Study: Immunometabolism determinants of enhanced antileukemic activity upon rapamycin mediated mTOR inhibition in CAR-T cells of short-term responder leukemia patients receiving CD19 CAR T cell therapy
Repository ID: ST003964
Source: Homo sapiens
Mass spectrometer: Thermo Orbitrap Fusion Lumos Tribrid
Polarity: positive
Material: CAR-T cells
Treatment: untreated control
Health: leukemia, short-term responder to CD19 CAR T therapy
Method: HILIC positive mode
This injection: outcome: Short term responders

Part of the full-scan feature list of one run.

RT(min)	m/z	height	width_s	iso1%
2.59	139.0502	1.5e5	39	-
2.61	148.0968	6.9e5	173	-
2.61	781.5479	1.5e5	14	-
2.62	608.3858	2.2e5	8	-
2.62	757.5487	2.2e5	24	-
2.63	121.9661	1.2e6	6	-
2.65	299.1004	3.3e5	8	-
2.65	134.0600	2.6e5	13	-
2.65	159.1128	2.4e5	13	-
2.65	184.1082	1.4e5	19	-
2.66	97.0760	8.2e5	5	-
2.66	102.1311	5.0e5	18	-
2.66	298.3470	3.6e5	6	19
2.66	213.1132	2.4e5	19	-
2.66	731.5338	1.5e5	29	-
2.67	152.0706	9.6e5	16	-
2.67	81.0447	7.7e5	12	-
2.67	807.5642	2.4e5	25	-
2.67	102.1236	2.2e5	3	-
2.68	96.0444	1.7e5	14	-
2.70	121.9661	1.6e6	5	-
2.70	103.9553	1.5e6	59	-
2.70	105.9535	6.1e5	17	-
2.70	235.9132	3.0e5	28	-
2.70	104.9923	2.7e5	5	-
2.70	178.2866	2.1e5	5	-
2.72	128.1069	2.0e5	4	-
2.72	270.3157	1.9e5	5	-
2.72	334.1862	1.8e5	21	-
2.73	130.0651	1.6e5	24	-
2.74	811.6683	1.4e5	13	-
2.74	187.9569	1.4e5	23	-
2.75	368.4250	1.0e6	8	31
2.75	124.0757	2.4e5	68	-
2.76	792.5524	1.5e5	10	-
2.77	340.3937	2.0e5	9	-
2.79	208.1543	9.2e5	16	-
2.80	100.0757	7.8e5	5	-
2.80	332.3313	4.7e5	19	-
2.80	156.1383	2.9e5	34	-
2.80	152.0473	1.7e5	62	-
2.81	779.5754	1.4e5	24	-
2.82	268.9986	1.5e5	10	-
2.84	748.5271	2.5e5	14	-
2.85	312.3627	2.9e5	8	-
2.85	786.5638	1.5e5	61	-
2.85	604.5383	3.4e5	18	-
2.86	304.3001	2.9e5	8	-
2.87	507.3007	1.3e5	12	-
2.88	603.5349	7.4e5	25	-
2.88	168.9825	2.4e5	40	-
2.89	607.5570	2.8e5	35	-
2.89	140.0819	1.7e5	9	-
2.89	392.2281	1.5e5	55	-
2.90	100.0757	6.8e5	6	-
2.90	180.1020	1.6e5	54	-
2.90	271.0251	1.4e5	10	-
2.90	179.1067	1.4e5	113	-
2.90	794.5943	1.4e5	7	61
2.91	221.0922	2.8e5	31	-
2.91	233.9150	2.7e5	36	-
2.91	749.5315	2.0e5	20	-
2.92	121.9661	1.3e6	11	-
2.92	105.9535	5.9e5	35	-
2.92	144.9880	3.7e5	8	-
2.92	144.9888	3.4e5	26	-
2.92	290.1603	2.6e5	5	-
2.92	179.0353	2.6e5	28	-
2.92	284.3313	1.8e5	10	-
2.92	146.0600	1.7e5	42	-
2.92	164.0068	1.5e5	8	-
2.92	548.3274	1.4e5	48	-
2.93	233.9934	1.5e5	11	-
2.94	601.5191	1.8e5	14	-
2.96	193.1224	1.5e5	83	-
2.96	181.0335	1.4e5	9	-
2.96	321.3153	1.4e5	52	-
2.97	121.9661	1.5e6	3	-
2.97	97.0760	8.1e5	9	-
2.98	81.0447	7.9e5	14	-
2.98	179.1179	2.8e5	124	-
2.98	591.5348	2.3e5	14	-
2.99	100.0757	7.1e5	5	-
2.99	379.2489	1.9e5	13	-
3.00	766.5590	5.2e5	10	45
3.00	575.5034	3.2e5	13	49
3.00	412.3211	1.9e5	9	42
3.01	316.3212	1.9e5	13	-
3.02	130.0862	3.4e5	38	-
3.03	339.2893	2.1e5	20	-
3.03	792.5526	1.6e5	19	-
3.03	341.3051	1.4e5	34	-
3.05	121.9661	1.5e6	5	-
3.07	794.5666	1.3e5	12	-
3.08	102.1312	6.6e5	21	-
3.09	271.0144	7.2e5	196	-
3.10	121.9661	1.4e6	5	-
3.10	144.9886	3.1e5	15	-
3.10	836.6141	1.4e5	23	-
3.10	183.1017	1.4e5	66	-
3.11	100.0757	8.3e5	12	-
3.11	426.3943	1.3e5	12	-
3.12	81.0447	7.6e5	5	-
3.12	175.0866	1.7e5	16	-
3.12	796.6209	1.6e5	20	68
3.12	689.5592	1.4e5	44	-
3.13	97.0760	7.7e5	10	-
3.13	288.2900	6.1e5	15	18
3.13	247.0939	5.0e5	31	-
3.13	549.4875	2.0e5	12	-
3.14	339.1846	2.6e5	8	-
3.14	401.2622	2.6e5	9	-
3.14	731.6062	2.1e5	105	-
3.15	102.1346	1.5e5	14	-
3.18	121.9661	1.3e6	5	-
3.18	97.0760	7.1e5	12	-
3.18	811.6031	3.1e5	16	-
3.19	808.5845	3.4e5	20	-
3.22	809.5872	2.6e5	18	-
3.22	103.1339	1.3e5	8	-
3.23	274.2742	3.3e5	153	-
3.23	254.0243	1.7e5	49	-
3.24	432.2383	1.4e5	179	-
3.25	810.5998	5.4e5	23	-
3.26	121.9661	1.2e6	5	-
3.26	139.0502	4.5e5	14	-
3.26	211.9932	3.3e5	180	-
3.26	356.0682	2.1e5	18	-
3.26	423.7772	1.4e5	12	-
3.27	127.0865	5.3e5	14	-
3.27	170.1175	4.5e5	31	-
3.27	121.0396	3.1e5	16	-
3.27	768.5900	2.4e5	15	47
3.27	334.1862	1.4e5	32	-
3.28	100.0757	8.2e5	21	-
3.28	81.0447	6.7e5	4	-
3.29	813.6179	1.4e5	65	-
3.31	423.2751	3.0e5	10	-
3.31	814.6313	1.9e5	14	-
3.32	193.1628	3.0e5	19	-
3.32	86.0600	2.3e5	26	-
3.33	355.0637	6.3e5	12	-
3.34	121.9661	1.1e6	3	-
3.34	144.9850	3.2e5	23	-
3.34	146.9832	1.9e5	22	-
3.37	753.5611	1.4e5	12	-
3.38	145.0760	2.6e5	24	-
3.39	97.0760	7.6e5	5	-
3.39	782.5692	5.3e5	16	-
3.39	144.9872	3.9e5	28	-
3.39	383.1746	2.8e5	10	-
3.39	222.1491	1.7e5	25	-
3.40	144.9882	4.0e5	35	-
3.40	258.2792	2.2e5	13	-
3.40	167.0928	2.0e5	16	-
3.42	787.6036	7.7e5	23	-
3.42	812.6145	3.2e5	20	-
3.42	445.2884	3.0e5	9	-
3.42	652.5382	1.3e5	40	-
3.42	102.1216	1.3e5	13	-
3.43	102.1308	7.5e5	15	-
3.43	81.0447	7.4e5	7	-
3.46	786.6002	1.5e6	21	-
3.46	139.1229	5.1e5	7	-
3.46	147.0552	1.5e5	84	-
3.46	565.5665	1.4e5	8	-
3.46	744.5895	1.3e5	24	-
3.47	445.7901	1.7e5	7	-
3.49	136.0617	1.4e6	8	-
3.49	784.5839	4.1e5	23	-
3.49	246.1524	2.4e5	10	-
3.49	364.1423	1.9e5	59	-
3.49	97.0760	6.6e5	7	-
3.49	304.3000	1.5e5	10	-
3.51	788.6148	1.1e6	23	-
3.51	810.5626	1.9e5	35	-
3.52	218.0925	8.3e5	71	-
3.52	81.0447	8.1e5	9	-
3.52	746.6061	4.4e5	27	-
3.52	346.1316	1.5e5	52	-
3.52	193.0064	1.4e5	38	-
3.53	178.0711	3.1e5	47	-
3.53	209.1172	1.4e5	60	-
3.55	121.9661	1.3e6	7	-
3.55	136.0617	1.3e6	7	9
3.55	103.9553	1.2e6	35	-
3.55	758.5689	5.8e5	20	-
3.56	719.5769	1.5e5	37	-
3.57	654.5539	1.5e5	38	-
3.57	610.1840	1.4e5	25	-
3.59	808.5475	1.7e5	57	-
3.60	121.9661	1.3e6	8	-
3.60	186.9932	1.9e5	16	-
3.60	212.1281	1.4e5	38	-
3.60	676.5471	1.4e5	31	-
3.61	141.0659	3.7e5	36	-
3.62	167.1542	1.3e5	5	-
3.63	178.2866	2.1e5	7	-
3.63	272.2949	1.4e5	8	-
3.64	100.0757	8.7e5	8	-
